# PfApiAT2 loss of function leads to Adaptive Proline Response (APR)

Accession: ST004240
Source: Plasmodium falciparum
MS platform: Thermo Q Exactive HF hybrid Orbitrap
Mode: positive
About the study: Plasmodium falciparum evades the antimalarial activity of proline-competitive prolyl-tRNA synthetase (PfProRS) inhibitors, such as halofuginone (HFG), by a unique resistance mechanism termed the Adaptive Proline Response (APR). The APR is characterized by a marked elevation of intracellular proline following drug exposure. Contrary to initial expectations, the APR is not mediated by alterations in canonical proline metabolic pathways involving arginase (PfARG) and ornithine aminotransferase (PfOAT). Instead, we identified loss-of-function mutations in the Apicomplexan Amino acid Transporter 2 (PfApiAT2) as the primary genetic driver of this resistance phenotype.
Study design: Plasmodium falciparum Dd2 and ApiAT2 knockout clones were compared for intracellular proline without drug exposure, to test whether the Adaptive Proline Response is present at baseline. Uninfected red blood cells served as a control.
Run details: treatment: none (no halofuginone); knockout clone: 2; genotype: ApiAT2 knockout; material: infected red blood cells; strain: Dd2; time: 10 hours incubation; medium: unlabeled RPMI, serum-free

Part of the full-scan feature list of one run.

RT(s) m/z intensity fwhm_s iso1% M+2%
370 187.218 4.2e5 15 - -
370 187.144 4.1e5 5 - -
370 130.154 2.7e5 2 - -
370 137.045 1.6e6 1 - -
370 186.213 8.5e5 5 - -
371 83.060 7.6e5 8 - -
371 300.325 3.8e5 21 - -
372 147.076 2.1e6 9 5 -
372 432.279 5.4e5 5 18 -
372 137.045 1.8e6 1 - -
372 152.056 5.0e5 2 - -
372 651.144 3.3e5 1 - -
372 218.211 2.9e5 7 - -
372 408.415 2.8e5 2 - -
372 126.022 2.9e5 5 - -
372 101.071 1.0e6 28 - -
373 182.985 3.3e5 2 - -
373 530.324 3.1e5 3 36 -
373 623.451 3.0e5 3 82 -
373 272.258 2.6e5 15 - -
373 147.076 1.5e6 5 - -
373 102.128 6.6e5 8 - -
373 214.079 3.0e5 17 - -
373 212.074 2.4e5 34 - -
374 103.956 3.4e5 7 - -
374 144.138 3.2e5 9 - -
374 80.948 2.9e5 7 - -
375 163.133 1.3e6 49 - -
375 83.060 1.2e6 4 - -
375 108.081 5.6e5 5 - -
375 659.982 4.0e5 4 42 -
375 528.308 3.2e5 3 - -
376 502.292 9.1e5 3 26 -
376 659.480 6.3e5 4 - -
376 186.214 6.5e5 6 - -
376 146.154 6.6e5 9 - -
376 282.206 2.6e5 5 21 -
376 101.071 9.9e5 1 - -
376 341.352 4.1e5 3 26 -
377 83.060 1.5e6 2 - -
